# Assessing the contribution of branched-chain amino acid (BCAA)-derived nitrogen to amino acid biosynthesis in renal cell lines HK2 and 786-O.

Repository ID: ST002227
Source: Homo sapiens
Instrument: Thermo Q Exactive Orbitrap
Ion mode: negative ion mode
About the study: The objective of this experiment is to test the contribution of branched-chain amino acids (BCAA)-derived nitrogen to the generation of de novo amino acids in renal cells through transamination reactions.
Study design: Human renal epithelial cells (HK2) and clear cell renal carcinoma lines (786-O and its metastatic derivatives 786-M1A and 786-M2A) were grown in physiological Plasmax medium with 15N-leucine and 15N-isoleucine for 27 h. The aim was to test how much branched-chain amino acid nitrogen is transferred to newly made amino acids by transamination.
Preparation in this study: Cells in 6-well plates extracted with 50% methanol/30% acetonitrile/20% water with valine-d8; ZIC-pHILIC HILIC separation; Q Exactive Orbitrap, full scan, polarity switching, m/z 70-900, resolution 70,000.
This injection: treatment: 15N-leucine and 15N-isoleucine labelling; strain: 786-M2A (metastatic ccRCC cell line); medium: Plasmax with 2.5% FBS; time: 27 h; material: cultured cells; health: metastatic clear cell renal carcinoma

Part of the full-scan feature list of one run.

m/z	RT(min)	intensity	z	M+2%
137.891	7.46	2.7e5	-	-
135.971	7.46	2.4e5	-	-
242.103	7.46	2.3e5	-	-
96.922	7.46	2.3e5	-	-
131.084	7.46	2.1e5	-	-
281.150	7.46	2.0e5	-	-
346.878	7.46	1.5e5	1	53
325.184	7.46	1.4e5	-	-
174.828	7.46	1.4e5	-	-
130.087	7.46	1.3e5	-	-
175.825	7.46	1.3e5	-	-
189.076	7.46	1.3e5	-	-
114.936	7.46	1.3e5	-	-
178.054	7.46	1.2e5	-	-
260.128	7.46	1.1e5	-	-
153.868	7.46	1.1e5	-	-
119.947	7.46	1.1e5	-	-
455.080	7.46	1.0e5	-	-
202.997	7.46	1.0e5	-	-
307.166	7.46	9.9e4	-	-
155.865	7.46	9.9e4	-	-
115.053	7.46	9.8e4	-	-
244.118	7.46	9.8e4	-	-
204.087	7.46	8.6e4	-	-
223.108	7.46	8.3e4	-	-
233.102	7.46	8.3e4	-	-
176.843	7.46	8.1e4	-	-
258.920	7.46	7.8e4	-	-
126.904	7.46	7.8e4	-	-
96.960	7.46	7.7e4	-	-
149.045	7.46	7.5e4	-	-
301.071	7.46	7.3e4	-	-
277.144	7.46	6.9e4	-	-
167.829	7.46	6.5e4	-	-
138.890	7.46	6.3e4	-	-
226.108	7.46	6.1e4	-	-
176.825	7.46	6.1e4	-	-
208.924	7.46	5.7e4	-	-
173.045	7.46	5.4e4	-	-
178.842	7.46	5.4e4	-	-
105.019	7.46	5.2e4	-	-
124.015	7.46	5.0e4	-	-
134.047	7.48	1.4e5	-	-
224.979	7.48	1.3e5	-	-
185.081	7.48	9.4e4	-	-
78.919	7.48	9.4e4	-	-
92.025	7.48	7.1e4	-	-
335.049	7.50	5.6e5	1	-
166.013	7.50	2.7e5	-	-
139.026	7.50	8.5e4	-	-
167.027	7.50	6.1e4	-	-
226.976	7.50	5.0e4	-	-
182.031	7.52	8.0e5	1	-
121.029	7.52	7.5e5	-	-
76.970	7.52	2.0e5	-	-
167.013	7.52	7.9e4	-	-
213.783	7.55	1.2e5	-	-
213.078	7.55	1.1e5	-	-
80.917	7.55	1.1e5	-	-
85.029	7.57	3.1e5	-	-
165.005	7.57	2.0e5	-	-
189.002	7.57	1.3e5	-	-
180.926	7.57	1.1e5	-	-
215.781	7.57	7.3e4	-	-
167.028	7.57	5.9e4	-	-
211.786	7.57	5.3e4	-	-
95.980	7.59	3.4e5	-	-
228.995	7.59	6.4e4	-	-
165.040	7.63	6.0e5	1	-
98.967	7.65	7.0e5	-	-
93.001	7.65	2.0e5	-	-
76.970	7.67	2.1e5	-	-
134.894	7.69	8.1e5	-	-
116.928	7.69	3.6e5	-	-
246.897	7.69	8.6e4	-	-
352.862	7.69	6.3e4	-	-
94.993	7.69	5.9e4	-	-
261.055	7.69	5.6e4	-	-
112.017	7.69	5.2e4	-	-
285.045	7.72	8.0e4	-	-
76.970	7.74	2.2e5	-	-
260.997	7.76	2.4e5	1	-
243.045	7.76	6.7e4	-	-
85.029	7.78	3.1e5	-	-
286.890	7.78	8.1e4	-	-
309.017	7.78	5.7e4	-	-
371.136	7.78	5.1e4	-	-
116.928	7.80	4.1e5	-	-
84.009	7.80	3.8e5	-	-
262.995	7.80	2.8e5	1	-
259.058	7.80	1.4e5	-	-
244.067	7.82	2.4e5	-	-
203.053	7.82	1.7e5	-	-
89.024	7.84	2.4e5	-	-
96.977	7.84	2.3e5	-	-
94.993	7.84	5.9e4	-	-
85.029	7.86	3.1e5	-	-
80.917	7.86	1.3e5	-	-
116.928	7.90	4.9e5	-	-
111.020	7.90	2.6e5	-	-
